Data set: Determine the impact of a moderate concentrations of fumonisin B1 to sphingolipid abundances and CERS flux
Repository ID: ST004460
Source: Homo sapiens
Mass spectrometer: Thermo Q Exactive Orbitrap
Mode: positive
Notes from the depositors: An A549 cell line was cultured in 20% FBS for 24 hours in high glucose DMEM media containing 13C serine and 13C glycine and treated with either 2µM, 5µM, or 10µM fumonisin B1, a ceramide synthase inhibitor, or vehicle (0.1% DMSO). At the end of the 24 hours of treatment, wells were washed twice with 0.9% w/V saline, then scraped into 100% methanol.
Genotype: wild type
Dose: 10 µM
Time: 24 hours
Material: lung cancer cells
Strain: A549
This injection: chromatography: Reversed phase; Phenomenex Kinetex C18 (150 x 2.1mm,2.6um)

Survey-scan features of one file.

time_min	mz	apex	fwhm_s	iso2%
13.54	1029.869	2.0e5	35	-
13.54	871.813	1.6e5	11	-
13.55	847.761	1.4e6	17	-
13.55	966.755	8.2e5	10	-
13.55	595.560	7.7e5	5	-
13.55	635.552	5.2e5	5	-
13.55	1300.145	4.4e5	4	41
13.55	1460.328	4.3e5	6	56
13.55	591.535	4.0e5	8	-
13.55	806.604	1.8e5	7	-
13.56	646.582	1.5e6	5	-
13.56	394.336	7.0e5	4	-
13.56	862.731	6.1e5	15	-
13.56	680.613	3.8e5	6	-
13.56	599.576	3.3e5	5	-
13.56	961.900	2.9e5	42	-
13.56	644.626	2.3e5	13	-
13.56	663.587	2.2e5	4	-
13.56	331.314	1.9e5	4	-
13.56	864.686	1.8e5	5	-
13.56	1510.344	1.8e5	3	-
13.56	645.655	1.7e5	4	-
13.56	976.825	1.7e5	25	-
13.56	530.528	1.6e5	5	-
13.57	702.549	6.9e5	5	-
13.57	685.568	2.1e5	4	-
13.58	805.708	1.4e6	7	12
13.58	803.700	7.6e5	4	-
13.58	784.622	6.3e5	10	31
13.58	857.683	6.2e5	9	-
13.58	967.759	5.4e5	10	-
13.58	840.720	2.8e5	3	-
13.58	944.711	2.2e5	17	-
13.58	862.704	1.9e5	3	-
13.58	1451.256	1.7e5	7	-
13.59	725.694	1.6e6	17	-
13.59	840.796	7.9e5	16	-
13.59	647.670	5.7e5	7	-
13.59	1204.314	3.4e5	9	-
13.59	1453.260	2.9e5	4	-
